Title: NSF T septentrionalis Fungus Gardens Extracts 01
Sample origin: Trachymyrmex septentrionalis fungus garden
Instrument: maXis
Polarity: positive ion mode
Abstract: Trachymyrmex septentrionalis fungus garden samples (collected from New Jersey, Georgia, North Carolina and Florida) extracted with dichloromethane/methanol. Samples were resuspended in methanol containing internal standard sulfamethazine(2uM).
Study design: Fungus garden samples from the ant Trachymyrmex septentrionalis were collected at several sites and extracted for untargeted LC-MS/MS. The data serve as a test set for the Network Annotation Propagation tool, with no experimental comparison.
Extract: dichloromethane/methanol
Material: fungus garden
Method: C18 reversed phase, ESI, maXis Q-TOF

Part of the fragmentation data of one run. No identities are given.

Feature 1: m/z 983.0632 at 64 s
[922.015, 100], [923.022, 19], [713.881, 12], [656.976, 10], [355.071, 9], [576.120, 8], [737.992, 8], [431.112, 7], [587.961, 7], [653.013, 7], [655.364, 7], [299.159, 7], [612.894, 7], [606.910, 7], [307.147, 7], [612.024, 7], [475.836, 7], [859.986, 6], [651.001, 6], [656.925, 6], [703.827, 6], [845.817, 6], [565.025, 6], [823.119, 6], [446.076, 6], [517.958, 6], [738.491, 6], [757.978, 6], [847.109, 6], [561.002, 5], [592.057, 5], [681.199, 5], [817.178, 5], [537.069, 4], [572.024, 4], [711.079, 4]

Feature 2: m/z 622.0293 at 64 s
[622.032, 100], [469.991, 14], [388.014, 13], [540.012, 12], [340.068, 11], [370.915, 10], [455.990, 9], [441.037, 9], [351.119, 9], [522.498, 8], [523.079, 8], [477.984, 8], [372.844, 8], [307.087, 8], [445.521, 8], [510.220, 8], [353.976, 7], [452.940, 7], [541.007, 7], [351.959, 7], [395.014, 7], [379.006, 6], [408.844, 6], [495.986, 6], [496.933, 6], [538.935, 6], [269.937, 5], [579.104, 5], [290.018, 5], [350.054, 5], [331.953, 5], [309.067, 4], [489.018, 4], [569.341, 4], [466.997, 4], [352.947, 3]

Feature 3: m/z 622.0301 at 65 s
[622.028, 100], [539.998, 12], [415.974, 11], [550.060, 10], [360.030, 10], [547.019, 9], [274.937, 7], [256.020, 7], [380.945, 7], [528.972, 7], [211.059, 7], [453.116, 7], [434.130, 6], [262.030, 6], [539.100, 6], [558.006, 6], [340.875, 5], [520.016, 5], [367.834, 5], [495.231, 5], [396.947, 5], [349.070, 4], [475.990, 4], [280.966, 4], [396.093, 4], [603.136, 4], [339.212, 4], [413.125, 4], [388.859, 3], [357.082, 3], [479.176, 3], [366.306, 3], [394.970, 2]

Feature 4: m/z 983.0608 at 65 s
[922.008, 100], [923.013, 13], [367.119, 10], [195.067, 10], [737.946, 10], [714.106, 9], [923.103, 9], [326.132, 8], [639.919, 7], [664.986, 7], [736.071, 7], [878.356, 7], [602.100, 7], [943.975, 7], [427.222, 7], [286.071, 6], [669.977, 6], [618.997, 6], [731.462, 6], [922.226, 6], [629.977, 6], [530.152, 6], [222.070, 5], [776.099, 5], [297.128, 5], [700.937, 5], [678.979, 5], [671.908, 5], [690.008, 5], [288.023, 5], [618.389, 5], [924.033, 5], [744.020, 4], [514.945, 4], [856.807, 4], [769.009, 3]

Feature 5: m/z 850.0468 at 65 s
[808.002, 100], [809.012, 29], [291.199, 12], [305.002, 10], [593.896, 9], [803.779, 9], [809.991, 9], [726.921, 8], [431.950, 8], [693.990, 8], [730.116, 8], [551.142, 7], [590.989, 7], [311.110, 7], [516.958, 7], [232.021, 7], [624.392, 7], [810.992, 7], [405.010, 7], [556.217, 7], [640.017, 7], [300.081, 7], [679.863, 6], [629.115, 6], [484.931, 6], [782.916, 6], [754.996, 6], [290.914, 6], [808.327, 6], [456.821, 6], [656.029, 6], [331.067, 5], [638.119, 5], [658.161, 5], [429.193, 5], [628.980, 5]

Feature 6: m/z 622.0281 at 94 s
[622.035, 100], [477.987, 13], [309.953, 12], [388.073, 12], [249.113, 11], [414.100, 11], [283.987, 11], [357.075, 11], [329.955, 10], [393.966, 9], [419.058, 9], [355.925, 9], [379.126, 9], [498.276, 9], [478.884, 9], [353.116, 9], [441.180, 9], [475.991, 9], [373.105, 8], [331.942, 8], [406.095, 8], [425.086, 8], [351.961, 8], [330.143, 7], [498.432, 7], [289.938, 7], [523.065, 7], [294.150, 6], [397.203, 6], [415.968, 6], [338.107, 6], [363.015, 5], [540.000, 5], [559.703, 4], [558.016, 4]

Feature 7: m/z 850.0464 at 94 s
[808.004, 100], [808.990, 21], [551.274, 13], [513.482, 8], [546.029, 7], [427.975, 7], [295.148, 7], [541.359, 7], [305.034, 6], [552.990, 6], [286.971, 6], [593.122, 6], [522.548, 6], [328.958, 6], [560.917, 6], [495.908, 6], [837.115, 6], [433.967, 6], [431.007, 5], [519.974, 5], [632.961, 5], [636.095, 5], [807.932, 5], [267.102, 5], [314.217, 5], [597.072, 5], [642.356, 4], [397.040, 4], [494.093, 4], [660.014, 4], [758.904, 4], [583.965, 4], [590.153, 4], [652.247, 4], [543.956, 4], [572.730, 4]

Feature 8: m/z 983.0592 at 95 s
[922.018, 100], [923.024, 23], [601.061, 22], [695.971, 20], [446.947, 19], [213.052, 18], [638.557, 18], [665.472, 16], [668.910, 15], [790.005, 15], [695.148, 14], [643.554, 14], [641.952, 13], [905.062, 13], [811.764, 13], [886.294, 12], [716.028, 11], [869.986, 10], [923.118, 10], [923.260, 10], [806.051, 9], [843.126, 9], [646.806, 9], [759.977, 9], [732.129, 9], [547.983, 8], [924.011, 7], [774.133, 7], [921.936, 7], [874.941, 6], [668.128, 5], [676.145, 5], [710.056, 5]

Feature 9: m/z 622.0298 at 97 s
[622.039, 100], [540.007, 46], [306.068, 18], [547.081, 16], [558.031, 15], [281.133, 15], [391.031, 15], [185.046, 13], [580.117, 12], [307.148, 12], [385.107, 12], [323.148, 12], [352.945, 11], [445.065, 11], [456.888, 11], [568.081, 10], [246.081, 10], [338.931, 10], [372.969, 10], [269.931, 9], [392.181, 9], [316.132, 9], [274.970, 9], [593.059, 9], [414.263, 9], [417.091, 8], [552.831, 8], [411.986, 8], [419.892, 8], [523.088, 8], [546.092, 8], [534.139, 8], [426.087, 7], [529.075, 7], [312.078, 7], [616.014, 7]

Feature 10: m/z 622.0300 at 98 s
[622.027, 100], [540.006, 22], [307.102, 16], [433.009, 15], [267.040, 15], [426.050, 15], [354.106, 15], [558.013, 14], [483.121, 14], [539.815, 14], [331.149, 14], [414.982, 14], [195.068, 13], [391.071, 13], [471.126, 13], [257.077, 12], [419.035, 12], [378.035, 12], [351.956, 12], [496.128, 12], [359.018, 11], [533.060, 11], [586.261, 11], [394.084, 11], [476.058, 11], [518.142, 11], [334.203, 11], [450.909, 11], [295.042, 10], [530.043, 10], [394.954, 10], [541.003, 10], [509.142, 9], [466.911, 9], [204.971, 9], [320.990, 9]

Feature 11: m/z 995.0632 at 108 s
[922.003, 100], [923.043, 30], [924.054, 20], [732.013, 15], [744.954, 13], [813.995, 12], [378.839, 11], [733.963, 11], [710.462, 10], [635.950, 9], [921.929, 9], [947.625, 9], [683.006, 8], [817.085, 8], [691.366, 8], [868.065, 7], [563.970, 6], [453.158, 5], [900.639, 5], [936.942, 4]

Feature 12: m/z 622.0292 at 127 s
[622.031, 100], [540.007, 24], [368.919, 10], [309.167, 9], [408.961, 8], [356.049, 8], [558.021, 8], [399.072, 8], [478.011, 7], [457.083, 7], [356.978, 7], [206.026, 6], [402.121, 6], [274.959, 6], [338.204, 6], [371.956, 6], [267.120, 6], [348.111, 6], [566.167, 6], [364.000, 5], [473.070, 5], [416.958, 5], [271.164, 5], [563.066, 5], [225.146, 5], [309.020, 5], [415.070, 5], [253.117, 5], [415.978, 5], [374.194, 5], [362.203, 5], [485.013, 5], [603.024, 5], [560.128, 4], [294.063, 4], [332.012, 4]

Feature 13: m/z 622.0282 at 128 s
[622.029, 100], [540.018, 22], [316.064, 11], [455.981, 10], [541.006, 10], [439.157, 8], [573.243, 8], [376.076, 7], [417.024, 7], [331.946, 7], [296.980, 6], [425.088, 6], [358.111, 6], [191.952, 6], [343.107, 6], [337.090, 5], [415.971, 5], [346.926, 5], [442.051, 5], [558.010, 5], [379.070, 5], [236.055, 5], [458.064, 5], [508.059, 4], [468.995, 4], [583.161, 4], [348.083, 4], [309.086, 3], [477.986, 3], [477.019, 3], [421.023, 2]

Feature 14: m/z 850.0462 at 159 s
[807.999, 100], [185.994, 12], [810.005, 11], [324.100, 9], [576.561, 9], [595.251, 8], [609.169, 8], [784.238, 8], [301.066, 8], [429.094, 8], [608.602, 8], [811.287, 8], [572.483, 7], [327.143, 7], [726.146, 7], [275.109, 7], [663.145, 7], [655.120, 7], [611.588, 7], [354.090, 6], [808.453, 6], [615.317, 6], [750.357, 6], [790.141, 6], [414.972, 6], [548.201, 6], [569.205, 6], [669.072, 6], [387.016, 5], [498.067, 5], [417.138, 5], [638.888, 5], [776.057, 5], [807.924, 5], [629.182, 5], [589.112, 5]

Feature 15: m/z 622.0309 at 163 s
[622.026, 100], [303.067, 17], [405.928, 16], [275.141, 15], [433.980, 15], [297.126, 15], [475.227, 14], [391.097, 14], [371.158, 14], [234.989, 14], [379.144, 13], [321.135, 13], [442.484, 12], [447.110, 12], [230.085, 12], [541.045, 12], [449.085, 12], [350.993, 12], [409.227, 11], [306.368, 11], [587.279, 11], [600.085, 11], [302.203, 11], [312.090, 11], [197.018, 11], [457.992, 11], [459.155, 10], [337.108, 10], [269.985, 10], [540.005, 10], [367.112, 9], [481.105, 9], [413.085, 9], [414.120, 9], [423.009, 9], [308.165, 8]

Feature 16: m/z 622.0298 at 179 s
[622.030, 100], [240.106, 21], [312.042, 14], [481.984, 14], [301.077, 14], [365.149, 13], [427.087, 12], [287.144, 11], [532.079, 11], [357.073, 11], [609.099, 11], [249.090, 11], [477.995, 11], [540.005, 11], [356.954, 11], [407.201, 11], [405.190, 10], [374.197, 10], [364.172, 10], [387.173, 10], [513.125, 10], [196.068, 10], [379.163, 10], [325.167, 10], [335.141, 10], [302.103, 10], [321.141, 10], [367.144, 9], [401.157, 9], [490.245, 9], [407.073, 9], [255.082, 9], [325.134, 9], [620.318, 9], [337.165, 9], [228.105, 9]

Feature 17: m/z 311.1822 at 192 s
[311.185, 100], [201.052, 18], [231.096, 18], [165.102, 15], [236.129, 13], [215.034, 13], [275.114, 12], [249.982, 12], [221.063, 12], [249.082, 11], [202.072, 10], [211.117, 10], [183.073, 10], [292.952, 10], [191.104, 10], [173.131, 10], [195.070, 9], [296.175, 8], [236.076, 8], [250.897, 8], [235.060, 8], [251.316, 8], [266.167, 7], [177.127, 7], [272.947, 7], [199.111, 6], [228.986, 5], [290.356, 5], [234.150, 5]

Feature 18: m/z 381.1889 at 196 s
[381.194, 100], [281.138, 49], [169.131, 26], [379.128, 22], [351.238, 22], [171.120, 21], [247.143, 21], [177.091, 21], [245.152, 21], [364.163, 21], [239.141, 21], [291.028, 21], [187.069, 20], [213.130, 20], [258.034, 18], [262.132, 18], [283.031, 18], [255.054, 17], [203.072, 17], [379.172, 17], [197.078, 17], [327.160, 17], [240.109, 16], [307.071, 16], [181.081, 16], [246.165, 15], [347.145, 15], [331.157, 15], [169.059, 15], [183.092, 15], [268.148, 15], [318.168, 15], [253.155, 14], [271.177, 14], [266.167, 14], [199.072, 14]

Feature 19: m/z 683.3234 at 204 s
[353.160, 100], [354.158, 42], [371.168, 35], [356.173, 14], [373.176, 13], [341.182, 10], [355.167, 9], [351.172, 9], [425.189, 9], [372.173, 8], [466.110, 8], [370.085, 7], [418.100, 7], [335.149, 7], [285.061, 7], [385.712, 7], [334.208, 6], [547.269, 6], [488.065, 6], [219.139, 6], [467.162, 6], [327.111, 6], [253.060, 6], [366.174, 6], [680.312, 6], [186.093, 6], [257.109, 6], [641.258, 6], [337.123, 5], [606.598, 5], [351.078, 5], [461.133, 5], [502.213, 5], [681.329, 5], [270.137, 5], [429.178, 5]

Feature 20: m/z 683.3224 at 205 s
[355.172, 100], [353.155, 95], [354.159, 27], [356.170, 19], [371.230, 16], [325.207, 15], [339.176, 13], [337.155, 12], [391.216, 11], [351.172, 11], [351.142, 11], [330.120, 10], [406.189, 10], [236.020, 10], [371.153, 10], [367.172, 10], [192.074, 10], [388.160, 10], [425.283, 10], [473.085, 10], [369.110, 9], [397.129, 9], [451.181, 9], [319.147, 9], [307.181, 9], [395.177, 9], [463.507, 9], [223.129, 9], [450.153, 9], [275.049, 9], [401.111, 9], [289.177, 8], [364.142, 8], [592.096, 8], [350.129, 8], [337.227, 8]

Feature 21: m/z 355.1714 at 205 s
[355.173, 100], [353.192, 16], [203.054, 14], [213.021, 11], [243.126, 11], [271.143, 10], [198.134, 10], [295.068, 10], [197.138, 10], [285.103, 10], [189.129, 9], [225.108, 9], [215.139, 9], [258.118, 9], [353.160, 9], [213.130, 9], [243.208, 9], [187.144, 9], [169.101, 8], [224.101, 8], [267.073, 8], [289.178, 8], [324.050, 8], [233.086, 8], [209.034, 8], [275.130, 7], [279.052, 7], [335.200, 7], [174.139, 7], [228.117, 7], [290.173, 7], [216.065, 7], [265.100, 6], [335.061, 6], [291.074, 6], [294.152, 6]

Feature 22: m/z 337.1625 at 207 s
[337.165, 100], [256.263, 28], [187.110, 26], [255.134, 22], [275.179, 21], [221.188, 20], [231.027, 18], [204.033, 18], [232.149, 18], [261.099, 16], [272.205, 16], [261.145, 16], [275.130, 16], [335.146, 16], [294.956, 15], [233.151, 15], [308.109, 14], [238.048, 14], [306.095, 14], [283.169, 14], [191.107, 14], [197.112, 13], [239.124, 13], [262.040, 13], [212.104, 13], [278.139, 13], [230.057, 13], [233.067, 13], [259.075, 13], [253.139, 12], [318.226, 12], [227.158, 12], [235.131, 12], [202.079, 12], [287.115, 12], [259.144, 11]

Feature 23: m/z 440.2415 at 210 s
[184.075, 100], [440.236, 51], [239.168, 32], [275.132, 26], [247.088, 24], [239.132, 22], [218.045, 21], [206.152, 21], [184.168, 19], [348.220, 19], [391.250, 19], [281.099, 19], [217.122, 19], [395.231, 18], [422.241, 18], [184.138, 17], [360.039, 17], [289.090, 17], [339.191, 17], [235.095, 16], [293.177, 16], [240.097, 16], [240.189, 16], [341.168, 16], [285.183, 16], [380.164, 15], [311.096, 15], [385.154, 15], [423.215, 15], [406.224, 14], [269.114, 14], [313.120, 14], [341.211, 14], [288.160, 14], [315.105, 14], [257.133, 14]

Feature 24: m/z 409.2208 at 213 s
[409.226, 100], [407.207, 40], [233.114, 38], [392.215, 31], [235.168, 23], [174.103, 22], [390.201, 22], [378.176, 22], [202.083, 21], [256.145, 21], [287.130, 20], [183.093, 20], [271.122, 20], [354.134, 20], [184.121, 20], [210.117, 19], [393.106, 19], [391.207, 19], [211.079, 18], [225.090, 18], [280.983, 18], [207.100, 18], [327.168, 18], [361.006, 17], [407.168, 16], [228.094, 16], [249.103, 16], [374.233, 16], [394.190, 16], [248.152, 16], [376.141, 16], [345.211, 15], [253.089, 15], [317.188, 15], [357.197, 15], [316.116, 14]

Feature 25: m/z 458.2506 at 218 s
[184.077, 100], [426.223, 26], [243.161, 22], [408.212, 18], [373.111, 10], [403.140, 10], [394.195, 9], [209.021, 9], [341.144, 8], [391.190, 8], [209.130, 8], [321.176, 7], [456.238, 7], [367.171, 7], [261.117, 7], [262.153, 7], [367.140, 7], [260.204, 7], [220.098, 7], [279.120, 7], [192.101, 6], [241.112, 6], [367.002, 6], [273.181, 6], [311.990, 6], [291.133, 6], [227.145, 6], [263.015, 6], [343.196, 6], [209.051, 6], [327.061, 6], [191.055, 6], [219.137, 6], [258.108, 5], [292.057, 5], [438.225, 5]

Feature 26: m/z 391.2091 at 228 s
[391.204, 100], [373.198, 49], [196.111, 29], [281.158, 27], [233.110, 24], [243.058, 23], [389.177, 21], [261.158, 19], [374.192, 18], [258.071, 18], [274.971, 17], [173.101, 17], [208.102, 17], [251.134, 17], [317.143, 16], [389.209, 16], [270.191, 16], [204.131, 16], [375.171, 16], [325.165, 15], [195.121, 15], [289.095, 15], [297.118, 15], [243.101, 14], [353.129, 14], [252.114, 14], [257.227, 14], [241.071, 13], [279.236, 13], [217.124, 13], [302.176, 13], [214.105, 13], [211.093, 13], [197.081, 13], [181.106, 12], [301.093, 12]

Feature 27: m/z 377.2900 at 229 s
[245.225, 100], [305.247, 56], [281.152, 54], [269.230, 41], [205.196, 39], [287.241, 35], [213.167, 31], [207.173, 28], [249.187, 26], [263.202, 26], [297.144, 25], [315.164, 25], [189.166, 23], [267.141, 23], [187.141, 22], [235.166, 21], [245.085, 19], [211.117, 17], [174.141, 17], [217.081, 17], [231.181, 17], [321.206, 16], [217.162, 16], [244.150, 16], [243.214, 16], [246.230, 15], [289.151, 15], [210.096, 15], [225.129, 15], [191.186, 14], [216.128, 14], [203.142, 14], [323.100, 14], [242.077, 14], [272.176, 13], [215.064, 13]

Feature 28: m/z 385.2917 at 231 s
[385.292, 100], [283.168, 24], [305.175, 19], [267.169, 18], [251.136, 14], [243.130, 13], [369.341, 13], [227.140, 12], [289.173, 12], [243.054, 12], [209.086, 11], [219.142, 11], [383.198, 11], [199.042, 11], [187.145, 11], [179.066, 11], [219.068, 10], [241.194, 10], [383.238, 10], [211.061, 10], [275.199, 10], [362.153, 10], [287.207, 10], [243.089, 9], [270.091, 9], [167.103, 9], [266.141, 9], [260.170, 9], [301.185, 9], [366.199, 9], [177.020, 9], [217.152, 9], [229.164, 9], [239.185, 9], [248.131, 9], [357.165, 9]

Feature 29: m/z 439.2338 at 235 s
[303.161, 100], [402.193, 67], [419.213, 57], [437.247, 51], [356.109, 51], [267.150, 42], [314.156, 42], [375.107, 41], [232.086, 40], [423.170, 39], [234.181, 39], [217.102, 38], [330.180, 38], [236.154, 37], [292.077, 37], [351.172, 36], [353.186, 36], [396.207, 36], [293.065, 35], [365.190, 35], [235.122, 35], [241.084, 35], [251.139, 34], [285.184, 34], [315.160, 33], [196.090, 33], [419.263, 33], [408.236, 32], [175.076, 32], [436.237, 31], [239.114, 31], [307.111, 31], [301.154, 30], [310.200, 30], [326.060, 29], [214.124, 29]

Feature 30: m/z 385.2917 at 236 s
[385.293, 100], [211.142, 16], [200.073, 15], [239.176, 13], [187.121, 13], [257.097, 13], [201.092, 13], [203.099, 12], [249.154, 12], [285.115, 12], [323.125, 12], [273.190, 12], [272.183, 12], [270.207, 11], [383.180, 11], [271.177, 11], [186.091, 11], [347.120, 11], [229.167, 10], [382.099, 10], [383.268, 10], [353.120, 10], [273.146, 10], [191.106, 10], [354.057, 10], [301.178, 9], [204.116, 9], [199.117, 9], [255.166, 9], [259.083, 9], [331.187, 9], [355.218, 9], [194.113, 9], [210.096, 9], [270.129, 9], [275.184, 9]
